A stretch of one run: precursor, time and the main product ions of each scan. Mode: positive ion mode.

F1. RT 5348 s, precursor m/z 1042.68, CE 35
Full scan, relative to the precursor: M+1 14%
m/z	444.403	502.437	504.314	505.558	509.518	520.398	521.405	522.453	523.639	623.016	624.347	625.304	883.395
Intensity	6	44	26	26	16	90	94	100	43	4	13	12	12

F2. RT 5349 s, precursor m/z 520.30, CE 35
m/z	184.014	502.423
Intensity	15	100

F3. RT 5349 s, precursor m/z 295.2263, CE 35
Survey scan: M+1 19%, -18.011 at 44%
m/z	237.217	241.214	259.131	277.269
Intensity	3	5	12	100

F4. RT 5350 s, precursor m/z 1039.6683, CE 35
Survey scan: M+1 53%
m/z	502.425	503.373	520.386	521.338	534.431	623.431	624.468	1021.498
Intensity	40	15	100	43	6	10	7	3

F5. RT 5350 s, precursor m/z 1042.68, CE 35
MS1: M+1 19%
m/z	502.787	503.496	504.467	505.302	520.559	521.436	522.300	523.422	623.212	624.289	626.486	806.838	983.703
Intensity	12	30	13	2	51	100	29	23	5	8	2	5	7

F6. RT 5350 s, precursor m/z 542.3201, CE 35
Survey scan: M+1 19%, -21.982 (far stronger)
m/z	394.433	483.428	506.690	511.231	524.247
Intensity	2	100	5	3	3

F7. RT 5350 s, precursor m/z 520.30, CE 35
m/z	183.984	502.414
Intensity	15	100

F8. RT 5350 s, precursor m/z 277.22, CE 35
m/z	92.907	120.901	129.122	131.104	132.988	135.104	144.958	147.135	149.024	159.148	160.968	163.014	167.095	175.178	177.201	180.900	185.140	186.884	195.222	205.132	207.238	212.988	221.245	231.247	235.154	241.262	246.935	259.169
Intensity	15	22	6	4	6	42	7	7	60	17	11	33	7	10	11	17	23	10	17	20	10	9	23	12	13	33	7	100

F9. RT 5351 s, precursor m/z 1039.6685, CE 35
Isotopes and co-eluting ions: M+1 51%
m/z	502.416	503.343	520.401	521.386	534.375	535.379	623.293	624.530
Intensity	26	11	100	25	8	2	10	2

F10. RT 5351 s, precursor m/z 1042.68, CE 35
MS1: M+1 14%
m/z	424.736	502.653	503.495	504.424	505.464	520.495	521.451	522.448	523.517	535.553	536.499	623.244	624.379	626.553	983.821
Intensity	6	17	16	41	10	57	91	100	16	3	4	6	7	3	6

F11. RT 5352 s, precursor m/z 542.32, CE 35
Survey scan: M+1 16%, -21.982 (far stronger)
m/z	483.381
Intensity	100

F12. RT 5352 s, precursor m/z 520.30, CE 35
m/z	184.050	502.440
Intensity	18	100

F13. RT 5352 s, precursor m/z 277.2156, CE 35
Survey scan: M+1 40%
m/z	93.052	107.056	121.039	133.048	135.104	147.010	149.077	159.013	161.107	163.113	166.967	171.171	173.096	175.202	177.090	179.192	185.042	187.132	195.163	199.170	205.157	207.097	213.153	221.067	231.139	235.219	241.247	259.182
Intensity	13	8	24	18	57	12	64	16	11	38	12	10	6	11	6	8	9	14	20	10	11	17	9	26	13	22	60	100

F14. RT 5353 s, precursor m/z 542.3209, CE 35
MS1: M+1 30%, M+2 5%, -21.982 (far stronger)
m/z	273.123	483.321	524.014
Intensity	3	100	4

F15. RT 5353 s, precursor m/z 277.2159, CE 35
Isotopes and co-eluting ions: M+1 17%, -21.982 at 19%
m/z	95.126	107.002	109.038	121.008	133.081	135.110	144.922	149.054	161.082	163.076	167.022	173.128	175.155	176.975	181.062	185.146	187.177	195.147	199.179	203.057	205.004	207.064	217.239	221.208	231.135	235.166	241.195	259.259
Intensity	7	10	6	22	9	41	7	44	11	21	9	9	13	7	20	8	10	9	7	8	10	7	15	28	11	15	34	100

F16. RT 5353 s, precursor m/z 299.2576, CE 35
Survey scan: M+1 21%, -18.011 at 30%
m/z	105.051	128.874	138.932	157.119	170.930	183.199	183.997	185.030	197.111	199.177	211.136	221.085	224.948	239.168	241.111	245.297	263.193	268.139	281.114
Intensity	3	6	2	3	2	5	7	14	7	3	5	6	5	2	4	6	33	2	100

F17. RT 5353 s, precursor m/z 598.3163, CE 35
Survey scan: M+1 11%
m/z	182.110	184.958	262.055	379.296	485.307	502.379	561.417	579.542	580.482	581.559
Intensity	7	8	100	3	2	3	3	8	37	3

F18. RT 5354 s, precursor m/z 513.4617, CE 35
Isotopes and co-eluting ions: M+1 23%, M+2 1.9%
m/z	157.965	436.408	437.478	454.479	455.456
Intensity	3	29	18	100	53

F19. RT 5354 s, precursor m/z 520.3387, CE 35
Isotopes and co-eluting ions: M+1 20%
m/z	184.089	502.501
Intensity	15	100

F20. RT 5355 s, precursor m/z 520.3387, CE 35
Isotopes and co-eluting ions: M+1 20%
m/z	183.996	502.430	503.412
Intensity	23	100	68

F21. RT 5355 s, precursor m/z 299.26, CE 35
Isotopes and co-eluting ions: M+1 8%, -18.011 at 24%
m/z	141.923	153.075	197.059	199.027	239.113	241.254	257.091	263.203	269.106	281.240	282.324
Intensity	2	4	3	3	4	5	2	6	3	100	4

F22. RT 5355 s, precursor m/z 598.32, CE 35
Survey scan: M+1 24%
m/z	244.134	262.056	353.053	466.842	502.370	512.656	553.733	571.327	573.849	580.020	580.721	588.589
Intensity	14	100	3	5	3	2	4	5	4	35	11	5

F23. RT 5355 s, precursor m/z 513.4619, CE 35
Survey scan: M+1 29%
m/z	158.138	338.688	356.217	390.353	408.268	436.532	437.394	454.412	455.432
Intensity	8	5	3	3	3	45	28	100	87

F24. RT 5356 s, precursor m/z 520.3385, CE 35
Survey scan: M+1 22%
m/z	184.095	502.406
Intensity	15	100

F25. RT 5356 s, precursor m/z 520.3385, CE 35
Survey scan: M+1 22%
m/z	184.041	502.404	503.424
Intensity	19	100	50

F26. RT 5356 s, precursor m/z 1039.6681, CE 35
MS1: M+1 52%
m/z	502.494	503.470	504.445	520.405	521.359	522.451	534.508	535.516	623.255	624.286	625.398	981.616
Intensity	28	32	17	100	97	29	9	15	11	12	3	3

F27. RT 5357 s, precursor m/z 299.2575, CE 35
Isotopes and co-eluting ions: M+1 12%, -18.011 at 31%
m/z	143.096	156.915	169.135	170.987	183.103	185.028	189.079	197.113	199.117	211.253	221.170	225.075	239.071	241.260	245.214	263.227	281.094	281.707
Intensity	8	3	3	4	3	5	3	3	3	3	3	6	3	2	10	46	100	3

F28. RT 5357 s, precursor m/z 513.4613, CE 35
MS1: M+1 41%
m/z	158.032	159.063	356.711	436.419	437.495	454.404	455.536	495.543
Intensity	5	2	3	31	32	94	100	2

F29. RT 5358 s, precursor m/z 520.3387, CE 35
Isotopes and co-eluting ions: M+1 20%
m/z	184.058	502.477
Intensity	13	100

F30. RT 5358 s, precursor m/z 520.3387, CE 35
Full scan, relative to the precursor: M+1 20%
m/z	183.992	502.384	503.424
Intensity	18	100	44

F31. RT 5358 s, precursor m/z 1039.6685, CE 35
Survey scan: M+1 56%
m/z	503.425	504.556	520.400	521.356	522.397	536.337	623.214	625.605	956.854
Intensity	19	9	30	100	45	25	12	5	16

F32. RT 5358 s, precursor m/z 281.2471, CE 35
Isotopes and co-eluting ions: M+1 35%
m/z	109.082	123.119	125.037	150.983	155.011	157.085	163.131	168.987	170.999	181.113	182.982	184.950	192.918	197.120	211.188	221.151	223.167	225.201	239.163	245.229	263.133
Intensity	3	5	4	2	7	4	3	8	5	3	5	6	3	10	12	3	3	6	5	32	100

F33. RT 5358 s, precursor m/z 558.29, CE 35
m/z	383.235	439.489	499.360	503.536	509.506	514.231	514.958	523.642	539.663
Intensity	4	5	100	2	3	2	5	7	10

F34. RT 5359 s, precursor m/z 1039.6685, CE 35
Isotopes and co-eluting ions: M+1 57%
m/z	336.747	445.500	502.472	503.464	504.557	520.459	521.432	522.374	534.732	535.419	536.527	623.356	624.332	625.546	943.454	982.894
Intensity	4	3	16	45	11	91	100	41	4	12	11	5	21	5	3	4

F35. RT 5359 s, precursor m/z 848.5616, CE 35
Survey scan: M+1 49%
m/z	373.212	485.203	510.321	511.350	707.511	712.556	727.402	730.524	752.786	794.507	812.693	813.637	830.552	831.402	832.249
Intensity	9	3	2	28	3	10	3	56	3	8	29	3	100	35	7

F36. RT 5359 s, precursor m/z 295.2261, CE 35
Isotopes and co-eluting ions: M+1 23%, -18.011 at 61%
m/z	220.104	242.199	260.232	278.236	279.335
Intensity	2	2	8	100	6

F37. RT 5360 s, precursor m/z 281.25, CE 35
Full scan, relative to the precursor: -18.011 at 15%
m/z	166.918	183.109	197.113	199.100	207.260	211.171	221.192	225.146	239.228	245.306	263.226
Intensity	2	3	7	3	3	7	4	3	4	20	100

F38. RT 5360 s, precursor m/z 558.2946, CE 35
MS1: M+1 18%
m/z	262.728	338.173	497.295	499.336	509.298	521.291	539.497
Intensity	9	4	4	100	4	4	3

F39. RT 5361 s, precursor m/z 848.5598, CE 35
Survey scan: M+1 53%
m/z	227.228	268.807	445.497	459.378	510.194	518.419	551.432	566.394	637.312	672.517	690.074	730.568	743.459	793.969	794.904	812.697	813.374	830.608	831.419
Intensity	4	12	6	6	13	15	15	12	7	8	18	42	4	8	7	87	14	83	100

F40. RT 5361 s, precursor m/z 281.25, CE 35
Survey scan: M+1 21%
m/z	139.048	150.874	156.990	169.025	171.025	183.127	185.051	189.103	193.097	197.073	199.099	205.228	211.090	221.258	225.041	235.252	239.136	245.198	263.232
Intensity	3	2	5	4	6	7	3	3	2	3	4	3	5	2	6	3	5	30	100

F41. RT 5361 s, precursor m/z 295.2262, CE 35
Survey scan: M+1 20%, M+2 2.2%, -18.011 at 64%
m/z	222.219	238.235	242.144	260.267	278.130	279.217
Intensity	2	3	5	16	100	6

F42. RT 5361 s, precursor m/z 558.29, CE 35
m/z	332.171	334.674	423.258	443.923	445.993	473.175	483.308	499.141	499.764	505.404	509.527	529.414	539.804	541.320
Intensity	4	11	9	7	4	3	6	100	4	4	6	6	12	6

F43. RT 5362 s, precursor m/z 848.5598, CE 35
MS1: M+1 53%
m/z	373.982	417.744	494.510	512.356	513.552	547.986	550.058	596.279	681.168	684.509	690.888	709.753	712.435	727.374	730.812	731.712	748.572	787.201	794.803	795.594	812.790	813.805	830.567	831.590	832.530
Intensity	7	3	3	9	7	3	2	5	2	5	4	3	6	3	47	40	7	7	2	4	42	23	41	100	21

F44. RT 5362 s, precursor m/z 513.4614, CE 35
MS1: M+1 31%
m/z	436.478	454.446	495.584
Intensity	24	100	2

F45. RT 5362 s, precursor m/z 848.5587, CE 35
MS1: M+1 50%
m/z	311.372	313.227	327.372	373.354	440.790	445.259	511.236	529.487	574.717	611.421	688.243	690.534	699.515	712.341	727.335	730.495	743.579	748.692	787.546	794.705	812.544	813.480	829.825	830.703	831.422
Intensity	3	3	4	4	3	2	4	3	3	3	3	20	7	6	8	48	3	4	4	7	62	3	6	100	44

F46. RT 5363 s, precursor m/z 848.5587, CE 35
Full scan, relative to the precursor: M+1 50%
m/z	308.965	315.148	374.690	483.369	486.498	508.151	512.468	513.318	550.053	568.235	690.277	712.608	713.522	727.565	728.369	730.578	731.411	776.740	788.368	789.407	794.293	795.177	795.798	812.561	813.530	830.460	831.599	832.383
Intensity	3	2	6	3	3	4	3	3	8	5	6	10	4	11	5	40	32	4	4	7	4	12	5	26	31	75	100	55

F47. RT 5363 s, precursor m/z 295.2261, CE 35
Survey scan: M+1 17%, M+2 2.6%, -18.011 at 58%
m/z	164.080	170.027	190.953	238.070	242.147	260.152	278.200	279.183
Intensity	4	2	3	3	9	14	100	5

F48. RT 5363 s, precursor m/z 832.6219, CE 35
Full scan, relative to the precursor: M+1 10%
m/z	419.244	429.251	478.192	496.535	534.313	593.309	728.530	787.370
Intensity	23	3	4	100	3	7	7	7

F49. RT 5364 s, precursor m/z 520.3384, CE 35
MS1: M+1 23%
m/z	184.073	185.013	502.354	503.437	504.394
Intensity	18	5	2	100	63

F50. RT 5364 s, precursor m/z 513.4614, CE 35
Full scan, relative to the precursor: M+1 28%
m/z	436.466	454.464
Intensity	30	100

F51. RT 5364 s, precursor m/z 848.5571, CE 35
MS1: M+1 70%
m/z	251.078	373.257	397.406	401.447	416.455	485.240	512.449	518.429	520.623	522.542	672.234	690.602	691.439	708.538	712.500	727.478	728.267	730.463	731.531	748.341	794.468	795.638	812.516	813.595	830.560	831.472	832.338	836.589
Intensity	3	2	4	2	3	3	5	3	3	2	2	6	5	3	12	4	3	45	31	4	6	6	44	38	77	100	55	5

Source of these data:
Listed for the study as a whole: food metagenome, blank sample
Instrument: LTQ-FT (Thermo Fisher Scientific)
Sample: organism: food metagenome; food: Pork hum
Data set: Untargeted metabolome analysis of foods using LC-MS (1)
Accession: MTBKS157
